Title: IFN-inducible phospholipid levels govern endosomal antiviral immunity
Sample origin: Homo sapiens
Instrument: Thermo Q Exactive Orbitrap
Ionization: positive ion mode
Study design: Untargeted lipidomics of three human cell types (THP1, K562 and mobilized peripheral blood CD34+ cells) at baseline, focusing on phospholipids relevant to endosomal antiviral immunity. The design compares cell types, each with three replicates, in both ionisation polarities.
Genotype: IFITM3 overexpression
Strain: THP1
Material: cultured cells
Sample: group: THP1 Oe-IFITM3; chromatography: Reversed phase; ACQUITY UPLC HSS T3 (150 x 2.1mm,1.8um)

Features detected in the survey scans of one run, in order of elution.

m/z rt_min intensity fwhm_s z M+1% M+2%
433.0043 9.93 4.6e4 80 - - -
877.6981 9.95 3.0e5 5 1 51 22
861.7010 9.95 1.9e5 5 1 77 -
185.0571 9.95 1.9e5 13 - - -
124.9998 9.95 1.7e5 11 - - -
190.1435 9.95 1.6e5 6 - - -
1490.1508 9.95 1.5e5 8 1 76 -
876.7158 9.95 1.1e5 6 - - -
891.7123 9.95 1.0e5 6 1 51 -
1152.3654 9.95 9.5e4 3 - - -
862.6324 9.95 9.5e4 14 1 44 -
1424.0465 9.95 8.6e4 5 1 101 -
190.3943 9.95 7.7e4 6 - - -
662.5115 9.95 7.5e4 6 - - -
880.5429 9.95 6.4e4 8 - - -
762.4777 9.95 3.9e4 3 - - -
197.1970 9.95 3.9e4 19 - - -
220.6428 9.95 3.4e4 4 - - -
159.0415 9.96 3.3e5 11 - - -
764.6254 9.96 1.4e5 9 1 77 -
1450.0533 9.96 1.2e5 6 1 84 -
144.1382 9.96 1.2e5 220 - - -
1444.1028 9.96 1.1e5 6 1 68 -
863.6823 9.96 8.5e4 5 - - -
1335.8509 9.96 7.5e4 8 1 74 -
364.2604 9.96 6.9e4 5 - - -
757.6238 9.96 6.9e4 6 - - -
266.2838 9.96 3.9e4 8 - - -
161.1534 9.96 3.0e4 16 - - -
152.1432 9.96 2.8e4 12 - - -
1463.1073 9.98 1.3e5 3 - - -
559.5065 9.98 9.8e4 5 - - -
256.2634 9.98 6.6e4 316 - - -
802.5508 9.98 6.6e4 3 - - -
1400.0444 9.98 5.9e4 6 1 108 -
155.1605 9.98 5.8e4 13 - - -
710.5906 9.98 5.7e4 3 - - -
1164.3704 9.98 5.4e4 3 2 92 -
226.1199 9.98 4.9e4 16 - - -
458.3471 9.98 4.6e4 79 - - -
478.2923 9.98 4.2e4 3 - - -
902.7315 9.98 4.1e4 6 - - -
890.5860 9.98 4.1e4 6 - - -
337.2731 9.98 3.8e4 5 - - -
163.1328 9.98 3.7e4 83 - - -
728.6022 9.98 3.0e5 5 1 50 -
762.5356 9.98 2.0e5 8 1 50 -
903.7157 9.98 1.4e5 8 1 70 -
1418.0543 9.98 1.3e5 3 1 84 -
530.4770 9.98 9.9e4 5 2 44 -
196.6474 9.98 8.9e4 8 - - -
903.5385 9.98 8.5e4 7 - - -
163.1690 9.98 8.2e4 33 - - -
495.4398 9.98 6.7e4 6 - - -
884.5687 9.98 5.3e4 6 - - -
814.5337 9.98 5.2e4 3 - - -
196.8982 9.98 4.6e4 6 - - -
1080.7366 10.00 1.1e5 4 1 69 -
887.7226 10.00 6.9e4 8 1 68 -
806.6018 10.00 6.8e4 8 1 51 -
1442.0579 10.00 5.4e4 3 - - -
1448.1063 10.00 4.5e4 5 1 107 -
355.2877 10.00 4.0e4 19 - - -
825.6176 10.00 3.3e4 8 - - -
1323.8524 10.00 3.0e4 6 - - -
756.5886 10.01 3.0e5 12 1 48 -
824.5554 10.01 2.6e5 8 1 51 27
786.6595 10.01 2.3e5 6 1 29 -
806.6379 10.01 1.5e5 9 1 48 -
1436.0647 10.01 1.3e5 3 1 99 48
786.6965 10.01 1.2e5 6 1 45 -
155.1477 10.01 7.0e4 36 - - -
141.1327 10.01 5.0e4 68 - - -
127.1269 10.01 3.8e4 17 - - -
816.5809 10.01 3.3e4 6 - - -
131.1542 10.01 2.8e4 5 - - -
1463.0810 10.03 1.7e5 5 - - -
1444.0692 10.03 1.1e5 8 1 82 49
1475.1270 10.03 4.7e4 7 - - -
1498.1185 10.03 4.1e4 9 1 88 -
783.6366 10.03 3.8e4 5 - - -
1465.0899 10.03 3.7e4 6 - - -
258.2789 10.03 3.5e4 21 - - -
635.4557 10.03 3.4e4 52 - - -
200.0956 10.03 3.2e4 17 - - -
143.1541 10.03 3.2e4 22 - - -
1468.0694 10.04 1.8e5 6 1 86 103
556.4930 10.04 1.7e5 6 1 37 -
894.6671 10.04 1.3e5 8 1 46 -
560.4997 10.04 9.7e4 4 - - -
547.4010 10.04 6.1e4 8 - - -
1494.0839 10.06 2.9e5 6 1 106 56
790.5316 10.06 1.6e5 5 1 44 -
851.6631 10.06 1.2e5 3 - - -
1106.7556 10.06 8.5e4 7 1 74 -
625.6220 10.06 6.7e4 3 - - -
826.6046 10.06 6.7e4 5 - - -
634.5756 10.06 5.8e4 11 - - -
627.5352 10.06 5.3e4 5 - - -
610.5256 10.06 4.5e4 3 - - -
